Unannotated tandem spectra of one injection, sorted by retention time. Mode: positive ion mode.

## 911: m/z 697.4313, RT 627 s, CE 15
{"Mz": [599.870, 632.055, 658.815, 660.520, 672.578, 673.415, 683.093, 685.838, 687.259, 697.434],
 "relInt": [8, 9, 9, 9, 8, 9, 12, 16, 10, 100]}

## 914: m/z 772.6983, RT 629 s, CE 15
{"Mz": [705.208, 731.786, 751.617, 752.712, 756.977, 757.894, 758.202, 761.486, 763.144, 771.083],
 "relInt": [88, 68, 100, 77, 82, 77, 66, 76, 66, 87]}

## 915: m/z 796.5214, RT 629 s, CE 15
{"Mz": [737.440, 737.454, 738.453, 739.461, 743.882, 777.593, 779.875, 782.989, 785.890, 796.520],
 "relInt": [19, 23, 24, 10, 7, 7, 10, 8, 8, 100]}

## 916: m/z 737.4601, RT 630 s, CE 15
{"Mz": [426.763, 529.827, 562.940, 595.871, 719.307, 720.856, 726.458, 726.785, 735.663, 737.457],
 "relInt": [43, 41, 33, 47, 35, 42, 100, 47, 33, 68]}

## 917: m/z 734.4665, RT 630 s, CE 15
{"Mz": [184.075, 695.274, 695.946, 697.847, 718.440, 725.821, 726.657, 732.878, 732.935, 734.462],
 "relInt": [85, 73, 43, 40, 44, 50, 100, 56, 36, 62]}

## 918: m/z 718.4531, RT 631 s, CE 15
{"Mz": [263.170, 574.559, 705.251, 706.245, 707.266, 707.453, 711.987, 715.609, 716.940, 718.453],
 "relInt": [25, 31, 27, 28, 41, 24, 24, 26, 27, 100]}

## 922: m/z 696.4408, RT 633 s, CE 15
{"Mz": [533.093, 569.009, 636.762, 654.149, 665.421, 668.180, 685.426, 685.603, 694.869, 694.911],
 "relInt": [61, 60, 94, 57, 81, 70, 100, 91, 63, 72]}

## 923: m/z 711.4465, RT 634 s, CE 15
{"Mz": [548.654, 654.437, 690.430, 692.524, 694.193, 696.433, 700.830, 702.792, 703.154, 711.443],
 "relInt": [19, 15, 21, 15, 15, 26, 15, 23, 27, 100]}

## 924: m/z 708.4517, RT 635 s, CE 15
{"Mz": [396.740, 396.914, 670.410, 690.084, 692.440, 697.278, 697.437, 700.429, 703.220, 708.452],
 "relInt": [53, 90, 53, 54, 55, 69, 70, 61, 100, 68]}

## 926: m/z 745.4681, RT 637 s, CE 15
{"Mz": [133.086, 622.137, 673.407, 707.445, 715.047, 715.649, 732.462, 733.082, 735.084, 745.464],
 "relInt": [81, 58, 41, 45, 37, 42, 50, 50, 44, 100]}

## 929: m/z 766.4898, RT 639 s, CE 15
{"Mz": [572.676, 715.275, 733.054, 738.626, 738.793, 752.111, 755.467, 756.096, 756.296, 764.698],
 "relInt": [36, 43, 46, 46, 42, 36, 39, 41, 100, 37]}

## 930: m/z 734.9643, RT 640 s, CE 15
{"Mz": [184.075, 532.539, 580.096, 609.217, 628.793, 681.070, 699.938, 700.227, 708.756, 721.949],
 "relInt": [92, 94, 81, 61, 100, 67, 60, 76, 82, 63]}

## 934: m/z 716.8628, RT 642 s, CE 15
{"Mz": [553.950, 664.406, 664.435, 695.072, 698.863, 703.436, 706.608, 709.442, 715.054, 715.250],
 "relInt": [65, 63, 65, 68, 100, 68, 72, 73, 60, 61]}

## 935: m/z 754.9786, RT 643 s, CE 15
{"Mz": [86.098, 125.000, 184.074, 543.139, 717.858, 739.009, 743.625, 749.471, 753.146, 754.968],
 "relInt": [8, 9, 100, 5, 4, 4, 7, 4, 4, 10]}

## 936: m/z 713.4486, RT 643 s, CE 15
{"Mz": [552.629, 699.846, 700.634, 701.558, 705.585, 708.144, 709.342, 711.444, 711.946, 713.439],
 "relInt": [35, 28, 32, 33, 27, 31, 35, 44, 40, 100]}

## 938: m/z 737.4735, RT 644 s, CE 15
{"Mz": [227.129, 603.731, 614.124, 645.042, 708.897, 711.717, 723.766, 726.862, 728.633, 737.474],
 "relInt": [23, 48, 24, 69, 22, 27, 22, 22, 32, 100]}

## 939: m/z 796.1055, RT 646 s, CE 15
{"Mz": [253.162, 699.023, 737.451, 737.466, 738.453, 738.468, 760.488, 770.894, 773.668, 785.488],
 "relInt": [18, 18, 100, 25, 21, 26, 27, 18, 19, 25]}

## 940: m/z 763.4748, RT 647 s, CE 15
{"Mz": [133.087, 371.238, 574.502, 635.398, 703.047, 730.311, 752.177, 755.814, 761.863, 763.478],
 "relInt": [25, 26, 33, 33, 40, 32, 27, 28, 26, 100]}

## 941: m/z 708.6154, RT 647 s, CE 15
{"Mz": [536.827, 556.940, 562.354, 672.180, 682.424, 682.442, 690.684, 697.112, 697.313, 706.940],
 "relInt": [73, 75, 75, 73, 69, 100, 83, 75, 95, 73]}

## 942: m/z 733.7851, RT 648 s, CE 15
{"Mz": [184.075, 391.233, 498.994, 554.306, 685.100, 709.115, 710.664, 724.120, 730.534, 733.784],
 "relInt": [57, 38, 36, 38, 37, 80, 82, 70, 45, 100]}

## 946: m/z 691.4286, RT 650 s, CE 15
{"Mz": [577.954, 622.383, 623.682, 641.802, 677.103, 680.254, 682.589, 683.184, 689.771, 691.436],
 "relInt": [13, 11, 19, 17, 13, 13, 23, 11, 14, 100]}

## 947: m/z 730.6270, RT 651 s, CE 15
{"Mz": [184.139, 593.036, 603.377, 660.413, 699.612, 700.402, 706.836, 717.452, 718.464, 723.781],
 "relInt": [59, 88, 67, 74, 100, 57, 60, 64, 50, 54]}

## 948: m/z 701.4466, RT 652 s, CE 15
{"Mz": [423.766, 606.710, 678.127, 682.087, 685.626, 688.639, 691.246, 691.940, 693.940, 701.453],
 "relInt": [43, 38, 56, 39, 39, 44, 42, 43, 44, 100]}

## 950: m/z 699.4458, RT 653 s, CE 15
{"Mz": [89.060, 380.733, 523.657, 531.825, 557.541, 566.929, 597.026, 638.942, 690.781, 699.441],
 "relInt": [19, 18, 19, 17, 22, 17, 17, 40, 21, 100]}

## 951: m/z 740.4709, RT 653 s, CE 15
{"Mz": [485.311, 490.299, 540.837, 673.099, 711.441, 721.948, 729.667, 732.569, 738.795, 738.881],
 "relInt": [73, 75, 67, 68, 71, 100, 71, 69, 65, 93]}

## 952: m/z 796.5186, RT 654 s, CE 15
{"Mz": [696.168, 737.441, 737.455, 738.455, 782.875, 786.719, 788.432, 789.364, 796.510, 796.529],
 "relInt": [8, 13, 20, 12, 9, 11, 9, 10, 100, 39]}

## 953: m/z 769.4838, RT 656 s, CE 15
{"Mz": [578.648, 590.516, 661.758, 752.984, 756.084, 758.305, 758.685, 758.875, 762.623, 769.486],
 "relInt": [47, 48, 49, 60, 51, 52, 55, 53, 80, 100]}

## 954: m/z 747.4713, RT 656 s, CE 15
{"Mz": [551.944, 689.448, 700.860, 712.653, 723.776, 729.130, 731.472, 734.060, 747.463, 747.482],
 "relInt": [24, 41, 26, 29, 23, 28, 28, 28, 100, 63]}

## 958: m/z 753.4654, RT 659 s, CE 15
{"Mz": [508.134, 593.888, 679.426, 702.102, 728.592, 734.452, 737.469, 740.633, 743.134, 753.469],
 "relInt": [22, 17, 16, 16, 25, 16, 18, 16, 28, 100]}

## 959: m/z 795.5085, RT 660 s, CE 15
{"Mz": [184.076, 622.043, 685.639, 737.437, 737.454, 762.100, 768.886, 774.817, 782.288, 785.473],
 "relInt": [100, 62, 75, 56, 68, 95, 52, 52, 74, 49]}

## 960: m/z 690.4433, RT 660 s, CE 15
{"Mz": [483.045, 490.546, 582.352, 606.131, 656.404, 664.462, 674.024, 682.191, 682.562, 682.701],
 "relInt": [94, 51, 66, 72, 68, 52, 100, 69, 54, 60]}

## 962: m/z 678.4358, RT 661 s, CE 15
{"Mz": [438.767, 462.325, 567.582, 568.796, 576.762, 593.347, 632.388, 659.131, 663.135, 665.022],
 "relInt": [55, 51, 50, 64, 53, 46, 100, 49, 51, 48]}

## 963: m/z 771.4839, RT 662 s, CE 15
{"Mz": [358.217, 569.029, 684.431, 735.367, 737.677, 743.617, 756.718, 761.023, 762.583, 765.320],
 "relInt": [45, 48, 42, 38, 47, 53, 61, 69, 47, 100]}

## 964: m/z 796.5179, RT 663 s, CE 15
{"Mz": [610.179, 626.633, 708.193, 737.446, 738.068, 770.681, 784.553, 785.710, 788.981, 796.524],
 "relInt": [23, 23, 28, 43, 28, 34, 23, 28, 27, 100]}

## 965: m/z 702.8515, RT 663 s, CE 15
{"Mz": [514.104, 522.334, 608.028, 626.138, 663.086, 676.096, 677.604, 682.762, 692.154, 702.845],
 "relInt": [23, 22, 19, 19, 37, 21, 18, 21, 26, 100]}

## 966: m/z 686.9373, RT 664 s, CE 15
{"Mz": [489.301, 572.152, 574.365, 646.736, 664.024, 665.223, 666.849, 673.430, 677.443, 680.459],
 "relInt": [51, 100, 68, 50, 61, 53, 73, 73, 82, 53]}

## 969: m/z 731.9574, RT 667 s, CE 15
{"Mz": [315.679, 600.118, 662.735, 680.549, 704.224, 711.056, 711.310, 713.143, 724.423, 729.195],
 "relInt": [61, 62, 64, 67, 100, 60, 76, 73, 56, 66]}

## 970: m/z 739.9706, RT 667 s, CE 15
{"Mz": [390.276, 421.933, 563.510, 584.865, 638.898, 686.943, 694.441, 718.781, 726.294, 729.114],
 "relInt": [46, 55, 48, 60, 48, 60, 45, 56, 60, 100]}

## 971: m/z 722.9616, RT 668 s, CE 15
{"Mz": [465.955, 534.566, 694.264, 695.106, 699.711, 709.273, 710.052, 710.684, 711.455, 715.742],
 "relInt": [83, 81, 84, 95, 86, 92, 84, 100, 95, 100]}

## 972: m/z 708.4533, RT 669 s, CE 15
{"Mz": [315.729, 493.797, 679.927, 684.759, 694.076, 695.234, 697.822, 697.939, 701.153, 708.461],
 "relInt": [62, 63, 61, 68, 71, 71, 100, 62, 88, 69]}

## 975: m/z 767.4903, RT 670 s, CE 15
{"Mz": [513.068, 569.854, 640.690, 675.423, 706.442, 729.024, 746.471, 755.631, 759.189, 767.485],
 "relInt": [43, 34, 100, 38, 36, 32, 40, 37, 45, 63]}

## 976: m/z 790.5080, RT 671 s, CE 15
{"Mz": [719.454, 749.710, 756.448, 759.313, 769.352, 774.994, 778.632, 782.492, 790.504, 790.515],
 "relInt": [20, 20, 19, 26, 20, 20, 20, 31, 100, 34]}

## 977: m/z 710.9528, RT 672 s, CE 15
{"Mz": [412.760, 513.306, 563.022, 587.737, 596.704, 669.753, 681.935, 697.845, 699.934, 702.429],
 "relInt": [66, 97, 86, 67, 80, 100, 61, 71, 64, 99]}

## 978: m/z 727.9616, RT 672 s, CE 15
{"Mz": [512.310, 536.731, 606.713, 633.631, 702.123, 711.859, 714.476, 716.608, 719.704, 722.009],
 "relInt": [66, 92, 57, 58, 64, 65, 59, 73, 100, 73]}

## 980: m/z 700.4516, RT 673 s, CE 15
{"Mz": [619.881, 670.087, 678.855, 685.838, 689.592, 690.940, 691.436, 698.802, 698.863, 700.451],
 "relInt": [96, 88, 92, 90, 92, 87, 97, 100, 96, 85]}

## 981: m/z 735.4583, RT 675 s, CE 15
{"Mz": [500.366, 523.576, 575.180, 680.677, 695.021, 707.421, 710.151, 724.781, 726.295, 735.458],
 "relInt": [44, 29, 39, 30, 31, 25, 28, 36, 36, 100]}

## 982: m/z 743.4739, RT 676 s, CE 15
{"Mz": [432.508, 525.177, 527.363, 690.417, 696.409, 707.006, 711.463, 732.468, 738.617, 743.471],
 "relInt": [38, 44, 61, 42, 41, 60, 39, 39, 79, 100]}

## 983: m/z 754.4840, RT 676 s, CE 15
{"Mz": [89.060, 536.725, 567.371, 647.396, 710.104, 724.451, 730.462, 743.132, 746.133, 749.716],
 "relInt": [82, 100, 79, 69, 93, 82, 53, 96, 51, 85]}

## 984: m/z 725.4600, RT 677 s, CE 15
{"Mz": [496.600, 572.056, 592.169, 642.786, 644.753, 676.822, 688.231, 708.963, 723.665, 725.462],
 "relInt": [96, 56, 69, 70, 75, 63, 94, 100, 57, 62]}

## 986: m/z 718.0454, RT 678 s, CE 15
{"Mz": [568.452, 596.366, 658.404, 670.944, 676.920, 692.273, 706.409, 707.296, 709.115, 711.568],
 "relInt": [63, 69, 59, 95, 60, 78, 100, 74, 86, 60]}

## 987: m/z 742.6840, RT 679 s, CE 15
{"Mz": [497.812, 500.926, 533.508, 660.403, 702.838, 729.474, 731.124, 732.065, 732.314, 741.068],
 "relInt": [69, 55, 55, 66, 61, 85, 65, 82, 81, 100]}

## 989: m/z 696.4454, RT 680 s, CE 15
{"Mz": [387.920, 520.975, 530.138, 541.543, 573.861, 622.768, 666.213, 669.006, 685.085, 689.010],
 "relInt": [100, 70, 75, 71, 58, 64, 79, 66, 68, 79]}

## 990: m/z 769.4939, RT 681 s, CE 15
{"Mz": [503.815, 556.335, 575.687, 612.576, 646.402, 671.034, 742.924, 756.277, 763.601, 766.157],
 "relInt": [38, 50, 100, 40, 47, 72, 58, 63, 40, 42]}

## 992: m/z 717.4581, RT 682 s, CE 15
{"Mz": [79.062, 634.938, 636.180, 677.596, 700.597, 706.042, 706.240, 707.150, 709.965, 717.457],
 "relInt": [48, 52, 51, 55, 66, 60, 100, 59, 60, 57]}

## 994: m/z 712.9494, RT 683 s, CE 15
{"Mz": [373.221, 528.307, 542.746, 546.165, 648.397, 671.471, 677.240, 684.986, 702.840, 704.270],
 "relInt": [47, 46, 72, 61, 52, 62, 69, 100, 69, 61]}

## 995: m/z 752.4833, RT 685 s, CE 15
{"Mz": [232.818, 602.877, 663.906, 667.222, 679.437, 700.570, 738.727, 743.305, 750.644, 752.480],
 "relInt": [59, 63, 59, 76, 55, 56, 100, 77, 76, 99]}

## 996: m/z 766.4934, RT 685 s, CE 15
{"Mz": [427.265, 428.006, 498.881, 513.320, 513.597, 597.959, 688.154, 752.990, 754.112, 760.738],
 "relInt": [68, 81, 93, 77, 100, 65, 66, 62, 100, 72]}

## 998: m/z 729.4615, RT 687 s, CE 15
{"Mz": [554.891, 612.762, 656.916, 698.100, 699.886, 712.451, 722.171, 723.433, 729.455, 729.472],
 "relInt": [82, 49, 44, 44, 47, 42, 90, 44, 100, 56]}

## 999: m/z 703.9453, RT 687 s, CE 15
{"Mz": [519.995, 529.857, 587.905, 588.377, 593.353, 620.976, 651.675, 665.899, 678.274, 692.130],
 "relInt": [100, 72, 79, 77, 87, 59, 69, 59, 93, 80]}

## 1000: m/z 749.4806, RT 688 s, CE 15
{"Mz": [535.833, 553.739, 604.534, 605.019, 646.914, 727.122, 732.640, 738.460, 741.070, 747.597],
 "relInt": [79, 59, 53, 58, 55, 58, 53, 100, 64, 53]}

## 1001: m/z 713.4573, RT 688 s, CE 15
{"Mz": [417.224, 466.292, 511.303, 615.382, 658.573, 687.261, 692.440, 697.939, 701.952, 702.950],
 "relInt": [58, 62, 58, 60, 71, 75, 100, 75, 75, 70]}

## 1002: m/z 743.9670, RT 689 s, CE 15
{"Mz": [376.901, 657.400, 714.890, 719.876, 721.124, 725.110, 728.468, 732.196, 735.784, 736.469],
 "relInt": [34, 40, 51, 38, 80, 38, 100, 35, 34, 34]}

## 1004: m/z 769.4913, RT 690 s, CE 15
{"Mz": [569.018, 653.801, 743.165, 743.367, 746.898, 753.440, 756.071, 760.482, 767.378, 767.631],
 "relInt": [62, 79, 100, 68, 66, 66, 58, 62, 93, 57]}

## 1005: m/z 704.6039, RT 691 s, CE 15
{"Mz": [503.336, 505.322, 581.152, 597.486, 602.708, 621.884, 633.571, 637.992, 678.930, 704.614],
 "relInt": [49, 54, 90, 49, 67, 58, 72, 65, 52, 100]}

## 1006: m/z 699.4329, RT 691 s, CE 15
{"Mz": [453.192, 456.848, 484.309, 527.711, 569.154, 672.268, 679.500, 689.833, 690.675, 695.781],
 "relInt": [66, 98, 69, 77, 78, 98, 68, 78, 100, 82]}

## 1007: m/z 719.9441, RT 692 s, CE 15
{"Mz": [435.772, 438.029, 447.771, 640.402, 651.407, 669.696, 673.273, 708.468, 710.115, 712.655],
 "relInt": [80, 60, 60, 82, 79, 100, 79, 73, 60, 74]}

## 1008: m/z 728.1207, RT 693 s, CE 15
{"Mz": [461.283, 489.977, 556.161, 699.279, 701.568, 705.523, 716.449, 721.723, 724.116, 726.465],
 "relInt": [79, 88, 76, 82, 91, 72, 100, 78, 83, 77]}

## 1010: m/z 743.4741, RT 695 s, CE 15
{"Mz": [616.392, 694.105, 719.278, 724.445, 724.575, 731.267, 732.098, 734.298, 738.318, 743.466],
 "relInt": [63, 60, 67, 89, 86, 66, 51, 73, 58, 100]}

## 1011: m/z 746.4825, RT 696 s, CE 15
{"Mz": [507.125, 573.177, 632.380, 706.104, 707.934, 725.678, 729.466, 735.061, 737.476, 746.475],
 "relInt": [42, 43, 36, 58, 50, 40, 43, 68, 53, 100]}

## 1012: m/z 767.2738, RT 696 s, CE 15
{"Mz": [637.623, 726.606, 728.461, 745.472, 752.918, 755.293, 756.296, 759.616, 763.151, 765.102],
 "relInt": [62, 54, 100, 61, 90, 69, 58, 60, 56, 65]}

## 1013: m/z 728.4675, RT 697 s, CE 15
{"Mz": [495.294, 534.576, 605.516, 682.020, 689.265, 705.848, 718.026, 719.612, 720.681, 728.465],
 "relInt": [51, 35, 49, 52, 54, 48, 45, 36, 63, 100]}

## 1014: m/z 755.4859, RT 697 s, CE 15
{"Mz": [184.073, 606.389, 728.452, 729.448, 733.445, 733.961, 743.460, 747.040, 747.820, 748.914],
 "relInt": [100, 18, 59, 18, 22, 36, 37, 18, 20, 24]}

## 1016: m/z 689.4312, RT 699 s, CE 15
{"Mz": [492.284, 522.087, 591.584, 659.013, 667.808, 672.638, 679.029, 680.080, 681.231, 689.425],
 "relInt": [38, 39, 44, 42, 41, 43, 42, 45, 100, 48]}

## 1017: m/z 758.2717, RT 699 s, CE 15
{"Mz": [86.096, 184.074, 364.237, 533.319, 581.600, 712.602, 719.705, 726.455, 726.948, 749.312],
 "relInt": [9, 100, 9, 10, 14, 10, 10, 11, 14, 10]}

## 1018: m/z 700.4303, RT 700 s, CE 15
{"Mz": [453.800, 521.826, 542.350, 585.687, 622.876, 657.113, 670.615, 685.827, 685.955, 692.261],
 "relInt": [50, 46, 49, 73, 80, 57, 55, 58, 61, 100]}

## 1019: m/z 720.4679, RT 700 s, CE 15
{"Mz": [548.673, 640.146, 651.601, 658.384, 689.614, 694.949, 698.573, 706.180, 709.430, 712.697],
 "relInt": [64, 49, 53, 50, 100, 51, 69, 56, 79, 54]}

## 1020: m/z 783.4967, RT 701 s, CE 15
{"Mz": [184.070, 184.074, 425.176, 496.504, 511.085, 714.435, 719.596, 720.803, 738.407, 772.653],
 "relInt": [63, 67, 100, 67, 79, 70, 66, 62, 54, 59]}

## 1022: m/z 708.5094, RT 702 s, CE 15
{"Mz": [439.198, 439.209, 495.264, 496.275, 551.324, 552.332, 607.390, 608.392, 663.452, 664.459],
 "relInt": [35, 33, 100, 26, 61, 40, 58, 53, 94, 32]}

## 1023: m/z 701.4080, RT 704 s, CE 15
{"Mz": [101.060, 466.800, 483.969, 518.332, 638.398, 681.389, 686.930, 691.613, 692.445, 701.408],
 "relInt": [2, 3, 4, 2, 3, 3, 3, 3, 3, 100]}

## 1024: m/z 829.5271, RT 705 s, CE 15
{"Mz": [331.100, 521.418, 575.299, 721.257, 796.700, 799.658, 811.528, 817.996, 829.516, 829.533],
 "relInt": [46, 12, 14, 7, 17, 7, 8, 9, 63, 100]}

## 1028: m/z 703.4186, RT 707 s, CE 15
{"Mz": [439.010, 443.332, 606.860, 611.223, 680.247, 690.566, 691.755, 695.828, 697.319, 703.415],
 "relInt": [41, 59, 43, 41, 44, 52, 55, 71, 45, 100]}

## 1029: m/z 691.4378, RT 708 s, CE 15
{"Mz": [411.259, 443.004, 490.308, 588.166, 634.912, 644.559, 653.422, 669.572, 681.272, 691.440],
 "relInt": [57, 64, 66, 94, 61, 67, 56, 90, 100, 93]}

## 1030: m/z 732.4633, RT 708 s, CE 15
{"Mz": [562.854, 570.850, 571.748, 586.530, 604.609, 669.412, 677.609, 718.935, 720.654, 721.136],
 "relInt": [64, 65, 71, 74, 66, 100, 84, 76, 80, 68]}

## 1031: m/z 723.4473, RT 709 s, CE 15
{"Mz": [524.930, 526.575, 570.846, 679.931, 685.431, 685.447, 706.127, 707.989, 709.785, 723.452],
 "relInt": [52, 68, 52, 55, 100, 49, 56, 80, 57, 85]}

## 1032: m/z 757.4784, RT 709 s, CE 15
{"Mz": [184.073, 445.678, 581.933, 665.901, 685.811, 740.138, 744.199, 745.892, 749.836, 755.483],
 "relInt": [100, 24, 24, 22, 18, 27, 18, 24, 23, 20]}

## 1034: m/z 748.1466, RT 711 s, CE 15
{"Mz": [599.869, 660.082, 708.836, 713.937, 723.984, 724.177, 726.775, 736.436, 737.985, 748.135],
 "relInt": [100, 50, 53, 53, 79, 59, 76, 51, 76, 68]}

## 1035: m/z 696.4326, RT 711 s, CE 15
{"Mz": [480.962, 533.081, 576.614, 588.034, 603.873, 612.651, 622.398, 662.213, 677.575, 688.184],
 "relInt": [100, 54, 77, 58, 60, 57, 59, 77, 77, 71]}

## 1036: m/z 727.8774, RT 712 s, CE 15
{"Mz": [334.187, 516.705, 532.315, 634.637, 672.555, 695.020, 715.948, 718.449, 719.233, 720.554],
 "relInt": [54, 99, 100, 74, 59, 66, 76, 61, 63, 63]}

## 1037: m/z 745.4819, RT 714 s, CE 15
{"Mz": [184.075, 329.192, 474.954, 533.322, 580.763, 583.859, 651.746, 736.611, 743.879, 745.478],
 "relInt": [66, 62, 61, 57, 100, 61, 57, 68, 62, 66]}

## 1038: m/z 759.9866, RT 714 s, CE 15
{"Mz": [184.074, 435.260, 489.914, 554.768, 585.759, 658.536, 735.452, 741.723, 747.422, 749.141],
 "relInt": [100, 29, 17, 19, 21, 21, 23, 20, 24, 18]}

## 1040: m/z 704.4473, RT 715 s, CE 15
{"Mz": [265.173, 439.945, 540.337, 589.766, 641.403, 652.635, 675.097, 679.932, 692.424, 695.787],
 "relInt": [68, 59, 77, 61, 60, 68, 100, 78, 73, 90]}

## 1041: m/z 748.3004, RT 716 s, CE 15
{"Mz": [540.509, 582.043, 675.747, 681.169, 702.930, 727.949, 732.061, 734.998, 736.784, 739.439],
 "relInt": [57, 70, 74, 93, 78, 82, 64, 64, 66, 100]}

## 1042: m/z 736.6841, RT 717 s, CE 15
{"Mz": [421.742, 490.313, 542.939, 550.019, 583.337, 630.871, 679.435, 685.758, 693.476, 704.725],
 "relInt": [88, 63, 84, 61, 58, 84, 62, 61, 59, 100]}

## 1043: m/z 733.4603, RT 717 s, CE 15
{"Mz": [428.758, 454.270, 547.351, 663.539, 709.773, 712.880, 720.268, 720.474, 722.445, 723.599],
 "relInt": [73, 78, 62, 67, 81, 62, 100, 67, 73, 62]}

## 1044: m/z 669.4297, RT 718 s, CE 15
{"Mz": [253.966, 458.274, 512.322, 526.333, 549.330, 563.836, 584.615, 636.407, 657.569, 664.542],
 "relInt": [94, 100, 50, 44, 43, 43, 47, 77, 46, 54]}

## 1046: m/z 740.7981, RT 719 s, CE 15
{"Mz": [475.053, 506.987, 509.072, 535.940, 711.741, 724.464, 728.627, 731.162, 737.825, 740.797],
 "relInt": [50, 43, 50, 52, 47, 45, 50, 100, 79, 57]}

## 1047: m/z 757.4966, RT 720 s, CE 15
{"Mz": [133.087, 184.074, 537.313, 543.850, 576.699, 591.949, 606.716, 736.120, 738.140, 750.260],
 "relInt": [19, 100, 18, 19, 17, 22, 22, 30, 20, 57]}

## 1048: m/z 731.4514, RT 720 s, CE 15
{"Mz": [393.244, 584.857, 659.405, 660.183, 672.255, 685.432, 686.104, 695.101, 701.426, 711.440],
 "relInt": [53, 100, 42, 53, 76, 60, 59, 51, 50, 44]}

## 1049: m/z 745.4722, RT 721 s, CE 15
{"Mz": [429.367, 491.980, 521.810, 676.580, 695.090, 696.184, 700.433, 708.662, 724.192, 729.288],
 "relInt": [74, 68, 67, 95, 71, 64, 75, 100, 66, 91]}

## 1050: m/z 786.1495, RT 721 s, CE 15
{"Mz": [184.073, 479.958, 504.977, 691.942, 694.184, 769.019, 773.035, 775.912, 780.231, 781.424],
 "relInt": [100, 74, 74, 72, 81, 60, 56, 99, 54, 69]}

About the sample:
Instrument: Waters SYNAPT G2-S
